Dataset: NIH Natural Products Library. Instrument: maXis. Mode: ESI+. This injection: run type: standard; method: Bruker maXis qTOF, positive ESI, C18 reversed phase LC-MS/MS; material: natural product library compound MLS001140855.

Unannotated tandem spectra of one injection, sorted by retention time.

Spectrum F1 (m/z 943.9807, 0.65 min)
201.242:72 357.337:72 470.676:224 588.643:282 613.217:36 614.228:290 677.853:268 700.708:203 710.701:72 858.496:72 943.992:999

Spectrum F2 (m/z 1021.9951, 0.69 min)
154.986:265 359.032:171 424.475:204 460.126:188 556.711:171 788.887:160 794.678:248 798.582:182 872.644:166 879.571:171 884.620:248 943.986:999 944.965:260 944.989:177 945.005:342 946.000:215 984.722:260 985.403:155

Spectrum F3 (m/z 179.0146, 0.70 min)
100.072:416 101.002:999 132.943:300 134.957:734 176.980:300

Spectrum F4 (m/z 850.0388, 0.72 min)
101.002:371 133.980:466 320.921:400 359.949:380 452.935:219 468.972:266 587.847:181 675.979:342 680.318:304 721.369:257 721.647:285 722.680:285 729.233:247 804.256:304 804.984:276 808.005:999 808.067:380 809.995:219

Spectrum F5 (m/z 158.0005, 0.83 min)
98.992:495 107.990:333 116.003:999 116.974:380 118.001:447 134.940:133

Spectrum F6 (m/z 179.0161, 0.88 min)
101.002:999 102.994:421 106.960:333 116.933:430 131.063:315 133.980:377

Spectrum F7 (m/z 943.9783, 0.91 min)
140.971:750 441.842:683 560.704:816 635.952:783 654.725:666 739.566:300 792.383:250 873.542:167 877.700:400 943.972:999

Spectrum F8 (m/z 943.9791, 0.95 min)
379.662:999 539.341:509 623.352:433 656.713:509 678.859:678 700.145:339 744.668:735 782.916:641 792.922:471 941.743:414

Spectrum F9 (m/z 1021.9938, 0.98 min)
414.824:205 426.042:173 432.802:232 441.926:146 532.026:162 533.739:162 566.980:216 598.749:194 685.398:254 815.748:146 849.243:200 923.013:173 929.628:151 943.839:184 943.995:999 944.967:286 945.993:189 963.025:162

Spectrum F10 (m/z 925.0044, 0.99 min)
175.993:54 177.982:37 250.902:37 340.941:42 373.309:35 433.937:40 453.954:76 563.958:40 565.961:78 677.976:119 678.981:76 789.986:175 790.986:59 873.001:35 922.009:999 922.118:64 922.131:35 923.014:390

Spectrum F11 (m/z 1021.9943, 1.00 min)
101.002:184 115.007:123 440.763:28 442.495:268 443.287:145 447.698:117 522.815:145 654.812:156 726.450:312 788.646:201 829.941:145 831.777:167 856.695:179 944.009:999 945.020:218 945.191:67 947.610:89 1005.956:201

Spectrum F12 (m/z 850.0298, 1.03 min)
161.035:282 182.966:232 202.988:303 411.934:394 451.940:303 471.972:293 514.792:363 543.942:434 636.801:262 656.035:303 656.825:404 675.982:353 759.164:141 808.016:999 809.023:272 813.073:303 850.038:252

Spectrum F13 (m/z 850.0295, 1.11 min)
126.049:235 217.858:197 283.039:242 304.229:95 417.715:255 441.989:108 460.015:216 501.811:280 504.704:267 523.813:95 524.784:127 543.936:178 563.952:248 564.978:216 614.095:102 656.968:172 694.013:153 807.989:999

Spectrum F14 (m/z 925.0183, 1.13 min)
175.993:39 194.806:35 229.919:52 246.926:39 247.930:55 256.958:33 417.723:42 565.969:61 613.567:35 677.982:81 738.539:35 769.980:33 789.985:199 864.953:37 921.122:35 922.007:999 922.222:37 923.012:325

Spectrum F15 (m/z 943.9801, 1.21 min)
269.813:96 444.474:768 463.145:519 464.332:230 596.161:250 691.540:442 704.005:749 711.912:999 736.641:730 807.125:768 821.842:999 871.092:596

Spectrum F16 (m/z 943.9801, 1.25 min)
133.989:975 135.005:975 191.956:146 261.110:195 325.102:390 369.814:585 395.467:975 413.827:488 444.704:829 493.520:756 628.127:999 672.867:877 675.678:756 702.696:658 751.620:829 753.706:633 848.646:633 942.165:877

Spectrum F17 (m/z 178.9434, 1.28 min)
101.001:999 102.003:411 140.964:588 150.954:411

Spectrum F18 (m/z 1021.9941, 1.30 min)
107.967:233 133.980:228 268.191:188 442.474:183 672.681:142 746.010:127 756.665:193 771.668:112 789.993:142 816.402:167 856.945:142 877.942:304 907.928:112 932.841:294 943.984:999 944.956:183 945.002:147 945.987:167

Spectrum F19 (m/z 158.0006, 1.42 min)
106.965:999 118.939:736 133.980:719

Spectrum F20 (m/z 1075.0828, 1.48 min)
154.095:999 156.063:466 226.952:411 556.903:455 568.123:466 575.346:289 685.565:333 692.692:244 736.760:211 767.654:366 800.945:222 906.993:255 922.016:189 943.992:155 964.617:55 997.993:366 1032.420:333 1055.933:311

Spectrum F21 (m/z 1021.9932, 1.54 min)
214.256:51 292.050:51 415.899:309 531.576:278 629.736:51 633.205:278 672.898:402 749.254:185 768.686:299 787.065:175 792.277:350 901.971:237 914.730:371 943.973:999 944.975:741 946.048:113 946.489:124 1001.984:360

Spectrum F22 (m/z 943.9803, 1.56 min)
265.194:322 451.978:361 473.568:151 671.097:158 683.232:223 685.757:217 720.166:99 757.617:243 776.685:105 790.591:105 821.995:125 902.000:237 943.988:999

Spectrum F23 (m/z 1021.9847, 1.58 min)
107.963:211 133.019:109 198.238:421 444.901:101 544.799:273 574.846:343 599.840:242 637.680:226 638.529:250 642.680:211 702.658:226 897.701:351 922.039:289 943.994:999 944.982:195 945.061:203 946.169:117 968.071:195

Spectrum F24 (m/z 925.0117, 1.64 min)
247.931:32 250.904:38 320.908:37 321.927:38 433.896:28 453.939:35 453.963:27 545.957:29 554.013:29 564.982:26 565.969:40 676.077:31 677.979:95 678.985:32 789.985:101 790.993:36 922.007:999 923.006:476

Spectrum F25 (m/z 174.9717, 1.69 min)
104.141:140 106.996:420 120.938:261 122.952:401 131.121:495 138.955:999 148.948:514 156.960:514 158.956:355

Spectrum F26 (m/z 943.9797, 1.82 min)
295.879:291 405.925:729 423.909:791 466.909:999 482.813:729 485.883:708 512.829:562 533.932:624 571.753:916 659.649:541 698.739:666 723.594:583 725.667:479 739.912:250 750.660:791 882.619:479 893.307:791 934.891:458

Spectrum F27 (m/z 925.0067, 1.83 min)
104.033:31 247.932:37 259.960:31 276.978:28 321.936:45 431.939:37 453.941:66 543.971:28 565.970:42 589.952:29 677.990:81 678.975:38 789.992:115 790.971:46 921.781:39 922.010:999 922.156:41 923.013:353

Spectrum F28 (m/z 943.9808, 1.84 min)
396.727:44 418.264:354 479.002:212 561.822:292 595.670:274 721.630:203 785.407:186 913.315:195 920.904:195 922.028:256 932.124:274 942.330:159 943.992:999

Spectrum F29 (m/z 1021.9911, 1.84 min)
132.991:364 162.022:343 316.185:510 533.514:354 701.941:427 703.709:302 746.646:219 777.945:333 795.260:624 840.767:354 853.058:281 860.573:385 921.973:312 943.970:843 943.991:333 944.013:999 944.973:666 945.944:333

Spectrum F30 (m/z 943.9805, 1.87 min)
250.910:779 373.275:999 648.811:560 728.969:122 745.799:779 765.902:560

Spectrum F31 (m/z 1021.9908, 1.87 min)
135.980:300 518.814:258 541.891:42 583.506:375 591.127:291 609.777:67 614.780:266 764.542:208 817.728:158 890.703:175 913.659:316 916.651:42 919.383:266 927.506:175 944.008:999 944.892:166 945.006:175 952.076:166

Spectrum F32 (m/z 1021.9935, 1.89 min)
101.002:359 250.957:492 454.885:250 526.947:336 533.767:484 537.738:250 598.749:250 702.653:180 714.558:304 809.586:234 811.207:226 816.709:328 903.639:211 915.910:187 943.992:999 944.974:382 945.023:273 977.290:203

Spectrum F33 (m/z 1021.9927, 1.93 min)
276.079:29 378.379:241 379.414:82 490.695:229 541.678:135 595.923:182 606.826:217 664.052:147 682.702:165 709.937:306 738.030:194 815.555:188 840.739:176 857.765:29 943.991:999 944.968:182 963.088:82

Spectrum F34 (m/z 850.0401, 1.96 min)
152.147:304 266.921:390 299.123:219 309.917:447 339.935:238 366.900:266 430.949:209 444.797:333 488.911:476 646.719:257 675.953:285 677.765:219 807.945:352 807.991:999 808.109:190 808.528:171 808.986:380 809.264:219

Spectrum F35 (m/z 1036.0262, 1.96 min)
322.888:55 403.899:466 522.943:255 588.976:222 735.723:333 806.690:366 812.460:55 847.631:222 874.979:155 924.762:111 943.993:999 1012.912:500

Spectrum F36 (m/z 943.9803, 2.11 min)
203.155:279 456.402:339 526.695:279 537.978:271 542.799:339 592.827:203 627.772:279 631.638:127 680.831:254 682.483:347 683.659:262 697.603:271 697.640:330 780.784:305 809.643:203 885.323:42 938.045:322 943.984:999

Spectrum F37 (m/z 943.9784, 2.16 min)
419.784:59 688.580:333 693.635:273 714.702:262 737.781:381 758.609:250 895.693:297 943.991:999

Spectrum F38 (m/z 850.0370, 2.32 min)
336.815:398 431.933:377 438.897:235 457.861:296 504.882:469 510.807:285 563.970:285 598.870:173 633.776:224 807.939:377 807.998:999 808.974:204 809.042:122 810.020:398 811.609:102

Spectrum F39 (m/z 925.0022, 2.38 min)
167.167:32 172.936:37 229.921:44 254.971:33 301.990:31 329.978:31 358.945:33 454.932:33 565.965:69 573.978:36 627.962:34 657.945:46 677.974:96 678.975:47 789.991:147 791.991:46 922.009:999 923.015:400

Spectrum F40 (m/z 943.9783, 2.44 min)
147.997:221 320.896:221 451.483:377 499.690:237 501.044:229 552.384:131 737.382:180 758.687:205 922.004:188 928.615:156 943.971:999

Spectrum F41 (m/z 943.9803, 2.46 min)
107.965:218 277.926:232 356.043:179 404.859:357 514.940:218 527.842:192 621.797:337 688.684:106 780.751:139 789.663:199 943.994:999

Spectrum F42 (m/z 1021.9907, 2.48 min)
209.862:35 271.982:291 449.835:395 485.848:278 546.785:215 562.680:215 569.794:229 634.723:83 672.655:180 735.010:173 761.600:194 765.637:166 792.120:270 808.754:69 943.985:999 944.047:166 945.018:222 977.899:173

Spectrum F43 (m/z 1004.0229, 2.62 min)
548.154:444 765.240:333 811.360:50 845.431:151 891.320:404 928.360:202 943.994:999 944.328:303 944.958:272 945.015:272 969.484:202 994.425:141

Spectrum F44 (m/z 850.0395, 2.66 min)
175.988:414 189.019:172 276.978:394 452.876:323 452.926:343 465.860:333 512.788:363 544.944:343 546.790:222 593.481:50 649.054:353 713.160:272 776.791:303 808.007:999 809.031:363

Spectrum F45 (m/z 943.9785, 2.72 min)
204.085:52 444.490:333 610.681:500 655.448:250 672.758:343 675.812:364 781.902:219 860.018:385 925.832:94 943.974:999

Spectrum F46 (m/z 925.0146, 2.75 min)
321.932:54 342.921:46 433.946:60 433.975:39 454.932:46 466.346:50 554.965:39 565.970:70 566.042:48 657.966:46 657.981:41 677.984:154 678.981:83 751.385:44 789.991:181 790.985:64 922.009:999 923.014:282

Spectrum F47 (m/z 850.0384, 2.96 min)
130.054:367 292.928:377 313.970:469 326.208:347 388.999:428 411.930:326 430.779:326 466.947:367 470.857:285 563.989:347 583.948:347 634.628:275 693.980:336 696.000:306 722.389:326 807.989:999 808.974:275 850.037:347

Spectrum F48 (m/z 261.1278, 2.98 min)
104.057:928 115.058:642 136.978:892 156.979:981 170.961:642 171.964:999 206.923:660 224.881:714 230.044:607 254.911:714

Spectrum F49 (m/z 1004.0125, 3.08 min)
136.941:336 276.004:173 351.879:357 420.857:296 503.197:336 593.122:540 627.752:285 651.866:275 654.032:326 663.713:316 717.934:306 804.757:591 876.633:245 889.402:347 943.948:296 943.991:999 944.934:265 967.694:51

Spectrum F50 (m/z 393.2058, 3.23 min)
144.089:856 150.019:856 160.919:510 163.169:816 189.950:612 222.974:102 243.770:999 246.166:978 247.179:102 270.841:816 305.115:816 307.155:877 313.202:673 339.364:102 347.183:632 372.905:734

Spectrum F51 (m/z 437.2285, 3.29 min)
142.925:851 191.248:555 195.936:592 224.231:240 227.834:389 233.823:92 240.886:962 257.833:740 259.764:777 272.166:648 286.977:722 309.241:722 328.910:795 360.840:537 393.246:481 399.002:888 424.979:999

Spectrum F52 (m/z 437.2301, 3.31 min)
148.941:129 191.964:112 195.905:132 209.001:145 222.922:167 240.194:151 242.932:177 258.863:84 265.171:84 300.871:119 322.177:93 347.896:77 369.979:80 394.229:116 397.917:103 434.045:45 435.306:61 437.236:999

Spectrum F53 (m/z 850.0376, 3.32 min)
110.135:212 339.989:484 378.050:535 434.837:323 460.869:252 507.825:333 526.517:272 541.728:222 624.744:303 637.876:272 677.470:222 770.032:404 770.568:202 808.005:999 808.064:484 809.020:303 809.915:282 832.293:303

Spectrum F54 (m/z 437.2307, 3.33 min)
147.990:284 202.943:260 231.240:30 263.092:189 273.023:230 273.132:219 280.903:142 298.304:171 301.689:77 301.931:248 304.816:355 315.902:213 345.235:236 373.228:177 375.196:71 437.231:999

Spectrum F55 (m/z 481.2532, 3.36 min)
107.965:208 133.074:161 165.130:227 193.879:151 250.825:66 262.859:204 276.842:137 337.184:189 346.890:156 396.957:123 476.001:170 481.258:999

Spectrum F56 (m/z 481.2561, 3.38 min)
153.833:775 177.004:999 194.121:585 232.863:672 242.926:551 276.994:672 316.851:689 324.987:758 327.284:310 331.217:827 355.060:551 358.910:568 362.710:603 410.828:310 422.815:500 448.987:293 464.122:551 472.997:430

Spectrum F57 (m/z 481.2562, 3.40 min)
140.993:588 159.028:544 188.890:389 188.953:477 201.000:544 234.909:366 238.996:477 290.912:289 300.074:189 338.820:333 357.265:311 368.869:222 373.321:266 420.016:466 441.123:411 455.747:278 479.456:322 481.260:999

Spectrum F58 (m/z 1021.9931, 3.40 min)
107.033:447 123.949:476 189.049:304 229.016:533 454.915:238 508.794:247 566.819:380 634.453:276 640.634:295 753.820:247 790.004:276 834.385:333 846.652:285 854.692:409 943.965:999 944.013:733 944.078:314 944.964:323

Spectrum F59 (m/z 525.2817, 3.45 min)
127.886:84 166.034:77 258.956:86 273.132:61 278.845:67 313.068:100 336.260:86 351.980:82 360.893:73 386.991:114 395.990:88 397.322:80 400.765:79 428.869:79 434.758:112 486.498:88 518.836:69 525.288:999

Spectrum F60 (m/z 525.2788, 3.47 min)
134.991:241 149.016:290 150.971:312 151.978:411 159.046:276 165.985:347 229.930:234 231.938:234 251.074:276 257.977:255 295.201:248 314.852:290 344.862:383 380.880:255 422.790:340 428.931:305 447.967:241 525.284:999

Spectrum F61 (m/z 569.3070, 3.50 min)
152.943:785 174.936:624 224.124:678 261.856:732 317.932:642 342.077:999 345.013:535 346.345:695 348.984:678 369.007:392 379.824:196 398.473:928 428.139:464 428.181:125 472.806:428 567.245:874

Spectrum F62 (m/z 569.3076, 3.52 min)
107.967:279 152.948:311 224.887:401 229.914:254 240.006:237 396.952:319 410.852:295 426.847:418 434.878:279 438.864:197 441.821:303 453.884:229 456.767:237 477.809:540 493.339:229 505.799:393 533.127:221 569.313:999

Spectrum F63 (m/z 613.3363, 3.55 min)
234.150:106 253.090:83 264.954:177 303.126:128 326.964:98 350.935:117 356.825:109 363.074:53 414.779:94 425.430:106 432.818:87 434.775:155 441.123:147 442.947:83 549.305:132 549.865:72 613.339:999

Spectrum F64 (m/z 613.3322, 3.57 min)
216.942:522 252.998:545 287.142:420 311.257:363 366.880:568 428.865:352 461.070:375 481.021:352 481.965:500 489.928:352 505.423:148 527.929:409 567.943:307 610.583:91 613.337:999

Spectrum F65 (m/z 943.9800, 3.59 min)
452.973:979 585.700:739 602.588:560 618.234:100 648.724:879 652.964:719 659.884:480 677.977:440 689.306:999 794.637:700 899.378:599 902.018:539 923.932:979

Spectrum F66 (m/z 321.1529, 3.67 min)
128.957:410 133.083:431 165.048:579 168.973:473 172.070:999 173.080:473 173.159:210 270.890:473 291.105:379 313.078:337

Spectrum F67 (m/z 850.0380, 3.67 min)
107.965:456 132.982:543 299.925:532 349.159:348 428.885:434 500.219:326 503.836:358 514.195:413 546.971:391 550.687:282 559.818:348 565.947:402 583.958:391 602.729:282 695.958:326 790.950:326 808.013:999 808.999:380

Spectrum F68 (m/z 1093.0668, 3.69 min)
172.074:999 305.901:414 334.223:287 406.932:181 542.966:308 700.054:425 700.813:276 735.366:393 780.673:213 836.012:330 879.529:308 902.729:319 921.646:276 943.984:489 945.001:298 945.043:351 945.943:266 986.994:446

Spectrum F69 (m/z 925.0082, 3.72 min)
240.009:31 262.156:31 321.926:55 353.086:30 433.943:39 454.936:42 543.964:45 565.968:56 566.029:30 566.951:39 677.972:109 678.969:33 770.524:36 789.998:172 790.998:79 922.009:999 923.015:306 925.010:44

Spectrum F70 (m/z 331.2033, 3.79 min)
151.096:620 177.012:655 183.163:999 185.118:534 225.888:603 227.042:637 234.951:672 264.893:672 269.042:620 278.862:465 316.051:741 325.860:517

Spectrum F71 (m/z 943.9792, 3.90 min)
272.974:329 430.849:247 443.119:183 482.117:202 580.850:253 587.831:209 591.223:202 595.159:291 610.213:209 647.964:202 650.535:196 678.791:234 681.407:266 742.665:266 751.696:221 805.643:266 871.502:190 943.985:999

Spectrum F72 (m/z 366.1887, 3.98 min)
105.033:631 120.058:443 121.056:405 122.068:264 141.070:462 145.087:320 146.070:999 148.009:283 156.143:320 163.094:565 176.108:641 183.149:443 195.034:320 207.060:415 242.916:320 324.227:264 335.191:368 337.279:556

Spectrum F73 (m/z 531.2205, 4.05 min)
130.061:327 140.077:383 271.086:999 273.109:392 287.132:355 289.092:430 296.972:420 300.881:570 311.861:308 318.859:327 340.816:467 346.883:355 388.164:458 389.175:345 390.169:327 416.178:392 420.792:336 448.207:448

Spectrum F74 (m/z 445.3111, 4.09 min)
105.073:401 112.074:999 131.066:330 163.118:330 183.144:401 184.152:455 200.081:553 211.146:419 221.160:401 264.954:339 266.863:285 270.166:312 296.241:303 324.223:348 332.242:419 335.272:285 341.242:321 404.735:464
